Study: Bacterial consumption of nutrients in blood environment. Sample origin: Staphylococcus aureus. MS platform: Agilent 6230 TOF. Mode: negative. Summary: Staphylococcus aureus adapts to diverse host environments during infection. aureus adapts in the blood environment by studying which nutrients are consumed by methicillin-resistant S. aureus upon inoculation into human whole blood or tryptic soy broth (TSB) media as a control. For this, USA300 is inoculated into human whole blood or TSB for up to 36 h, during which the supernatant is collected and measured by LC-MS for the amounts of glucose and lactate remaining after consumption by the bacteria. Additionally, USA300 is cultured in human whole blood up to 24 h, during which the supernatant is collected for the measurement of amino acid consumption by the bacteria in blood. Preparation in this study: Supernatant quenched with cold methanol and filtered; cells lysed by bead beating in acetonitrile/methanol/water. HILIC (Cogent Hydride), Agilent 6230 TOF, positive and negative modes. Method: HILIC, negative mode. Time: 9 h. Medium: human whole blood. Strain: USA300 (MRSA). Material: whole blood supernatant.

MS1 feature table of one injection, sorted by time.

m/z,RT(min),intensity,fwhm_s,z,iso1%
457.119,2.49,6.9e3,30,-,-
208.018,2.49,6.6e3,24,-,-
766.754,2.49,6.6e3,14,-,-
763.369,2.49,6.5e3,12,-,-
440.186,2.49,6.3e3,9,-,-
295.131,2.49,6.3e3,16,-,-
248.038,2.49,5.9e3,24,-,-
441.104,2.50,1.8e4,15,-,-
334.882,2.50,1.1e4,17,-,-
548.815,2.50,9.6e3,15,-,-
622.259,2.50,8.6e3,11,-,-
235.990,2.50,8.6e3,23,-,-
326.051,2.50,5.8e3,8,-,-
771.500,2.52,2.7e4,51,1,58
693.254,2.52,2.0e4,11,1,48
749.351,2.52,1.6e4,12,1,43
312.057,2.52,1.5e4,10,-,-
537.067,2.52,1.2e4,25,-,-
393.114,2.52,9.4e3,9,-,-
250.056,2.52,9.2e3,16,-,-
379.096,2.52,9.1e3,8,-,-
595.281,2.52,8.3e3,12,-,-
116.951,2.52,8.1e3,19,-,-
765.212,2.52,7.9e3,12,-,-
894.197,2.52,7.9e3,7,-,-
243.026,2.52,7.5e3,12,-,-
289.000,2.52,7.3e3,9,-,-
391.872,2.52,7.2e3,53,-,-
520.198,2.52,7.0e3,11,-,-
219.046,2.52,6.9e3,19,-,-
529.111,2.52,6.3e3,19,-,-
501.145,2.54,3.2e4,44,-,-
785.516,2.54,2.5e4,47,-,-
110.980,2.54,1.8e4,61,-,-
521.209,2.54,1.7e4,22,1,44
569.259,2.54,1.3e4,18,-,-
794.211,2.54,1.0e4,9,-,-
707.307,2.54,1.0e4,13,-,-
774.240,2.54,9.7e3,12,-,-
294.997,2.54,9.2e3,10,-,-
